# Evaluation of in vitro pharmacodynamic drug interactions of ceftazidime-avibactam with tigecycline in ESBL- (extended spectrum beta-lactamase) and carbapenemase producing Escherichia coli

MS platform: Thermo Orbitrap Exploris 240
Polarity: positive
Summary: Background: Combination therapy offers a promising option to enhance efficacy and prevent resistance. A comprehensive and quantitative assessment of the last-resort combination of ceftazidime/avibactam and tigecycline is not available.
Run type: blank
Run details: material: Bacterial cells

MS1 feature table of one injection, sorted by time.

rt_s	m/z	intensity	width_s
663	97.0395	3.7e4	56
664	494.8109	3.2e5	4
664	76.0392	2.1e5	58
664	170.1286	3.8e4	126
664	202.1073	3.5e4	16
665	130.0497	4.8e5	176
665	208.1079	3.7e4	55
666	148.0774	8.7e4	17
666	70.0656	6.6e4	13
666	307.1650	4.3e4	18
666	131.0490	4.0e4	9
666	250.1184	3.6e4	43
666	212.1108	3.4e4	17
666	294.1809	3.2e4	35
667	132.0653	1.7e6	5
667	182.0810	3.1e5	188
667	269.1495	3.9e4	8
667	370.2333	3.8e4	45
668	123.0848	5.1e5	4
668	84.0806	3.2e5	27
668	134.1060	4.1e4	78
668	133.0985	3.5e4	7
668	126.1007	3.3e4	7
668	183.0915	3.3e4	6
669	113.1072	3.5e4	32
669	252.1705	3.4e4	46
670	100.0756	6.6e5	26
670	209.1031	5.4e4	68
671	194.1286	3.5e4	78
672	229.1738	5.1e4	73
672	234.1527	4.6e4	144
672	255.1531	3.8e4	19
673	279.1335	3.3e4	8
674	256.1766	6.9e4	21
674	186.1123	3.6e4	8
675	109.0759	3.9e4	35
675	132.0653	1.5e6	6
675	181.0969	1.2e5	6
675	116.0532	6.5e4	21
675	244.1654	5.8e4	31
675	628.1935	4.3e4	29
675	188.0705	3.6e4	56
676	106.0497	5.0e5	4
676	68.0493	4.0e4	31
677	115.0865	5.0e5	43
678	132.0653	1.6e6	10
678	225.1595	4.0e4	13
678	269.1494	3.8e4	10
679	60.0443	2.8e5	223
679	271.1287	3.5e4	9
680	74.0599	7.8e5	24
680	121.0646	8.5e4	27
680	236.1392	4.7e4	48
680	592.6304	3.5e4	10
681	74.0599	7.1e5	5
681	84.0806	3.1e5	7
681	356.2540	3.8e4	18
682	103.1228	2.5e5	387
682	114.1276	3.7e4	62
682	133.0986	3.4e4	14
683	271.1843	6.2e4	27
684	279.0930	4.8e4	46
684	131.0490	3.7e4	92
686	743.3679	4.3e4	34
686	598.5552	3.3e4	7
687	218.1578	4.8e4	197
687	74.0963	4.8e5	11
687	148.0774	1.1e5	29
688	90.0548	1.8e6	13
688	98.0599	1.6e5	56
688	312.1915	4.4e4	78
688	296.1964	3.3e4	10
689	132.0653	1.6e6	5
689	116.0718	4.2e5	6
689	494.8111	1.1e5	5
689	470.8111	5.1e4	10
689	160.0603	3.9e4	64
691	714.3634	3.7e4	14
691	225.1595	3.3e4	19
693	261.1268	4.0e4	19
694	106.0497	5.4e5	13
694	188.1280	3.4e4	19
695	74.0599	6.7e5	5
695	86.0973	8.8e4	4
695	203.2228	3.6e4	7
695	495.9149	3.5e4	18
696	132.0653	1.6e6	7
696	260.1967	1.2e5	429
697	181.0970	1.1e5	33
697	288.1915	4.7e4	143
697	457.2768	3.5e4	22
698	123.0873	4.4e4	27
698	122.0709	3.8e4	7
698	227.1752	3.6e4	20
698	241.1181	3.5e4	12
699	122.0792	2.7e5	6
699	168.0912	3.9e4	37
699	249.1078	3.4e4	18
700	131.0530	4.2e4	36
700	246.2286	3.9e4	41
700	133.0982	3.3e4	25
700	259.1073	3.2e4	31
700	115.0865	5.7e5	31
700	69.0446	6.2e4	51
700	204.1422	5.7e4	54
700	154.0973	3.6e4	62
701	84.0806	3.4e5	26
702	212.1109	3.6e4	30
702	90.9765	3.3e4	15
703	313.1755	3.5e4	33
703	253.1181	3.3e4	39
704	148.0774	8.9e4	12
704	314.2071	3.8e4	29
704	292.1370	3.6e4	21
704	317.1492	3.3e4	10
706	341.2068	4.4e4	61
706	85.0759	4.2e4	36
706	243.0796	3.6e4	12
708	132.0653	1.6e6	10
708	116.0742	1.2e5	4
708	214.1548	3.6e4	27
708	236.1392	3.2e4	30
709	76.0392	2.3e5	44
710	122.0993	4.1e4	37
711	228.4188	5.7e4	24
712	116.0878	6.1e4	19
712	133.0985	3.6e4	14
713	166.0906	4.2e4	7
713	161.0919	3.8e4	178
713	139.1228	3.7e4	16
713	188.0705	3.4e4	31
714	230.1498	4.5e4	63
714	203.2228	3.6e4	19
714	247.1649	3.3e4	16
715	135.0274	4.4e4	53
715	282.1445	3.5e4	19
715	370.2333	3.5e4	25
715	227.1219	3.3e4	15
716	279.0931	3.3e4	10
717	178.1225	5.1e4	151
718	202.1072	4.1e4	12
719	132.0653	1.4e6	6
719	494.8112	2.3e5	5
719	158.9611	6.1e4	10
719	253.1545	4.6e4	21
719	122.0710	3.7e4	15
720	121.0646	8.7e4	19
721	263.0824	1.5e5	50
721	482.4048	3.5e4	8
722	159.1239	5.5e4	45
722	134.1060	4.5e4	48
722	140.0705	4.3e4	45
722	468.3889	3.8e4	53
723	132.0653	1.6e6	13
723	159.1126	1.5e5	237
723	243.2177	3.4e4	21
724	362.2395	2.4e5	35
724	181.0970	9.8e4	9
724	495.9148	5.1e4	26
724	68.0493	3.8e4	33
724	276.2108	3.7e4	18
724	166.0973	3.6e4	73
725	100.0756	6.5e5	5
725	181.6235	4.4e4	10
725	125.1071	3.9e4	45
725	299.1000	3.5e4	37
726	76.0940	4.0e4	68
726	384.2215	3.9e4	31
726	133.0981	3.4e4	12
726	240.1420	3.4e4	28
727	495.5803	9.6e4	9
727	598.8068	4.0e4	8
727	190.1435	3.5e4	12
727	261.1268	3.4e4	14
727	260.1425	3.2e4	45
729	74.0599	7.6e5	7
729	106.0497	5.3e5	29
729	214.1185	4.2e4	106
729	363.2429	4.2e4	29
729	176.1109	3.8e4	45
730	74.0963	4.4e5	35
730	213.2073	2.9e5	28
730	146.1650	2.3e5	69
730	116.0897	3.9e4	18
730	227.1220	3.3e4	25
731	156.1130	4.5e4	197
731	753.3558	4.3e4	17
732	742.8660	1.0e5	30
732	148.0774	9.8e4	22
732	269.1495	4.5e4	13
732	195.0874	4.2e4	35
732	98.0963	4.2e4	49
732	482.4047	3.7e4	17
732	160.0603	3.6e4	16
732	222.1235	3.5e4	55
733	221.1031	4.6e4	74
733	476.5790	4.0e4	33
734	181.0970	1.3e5	17
734	214.2106	4.4e4	18
734	227.1582	3.9e4	14
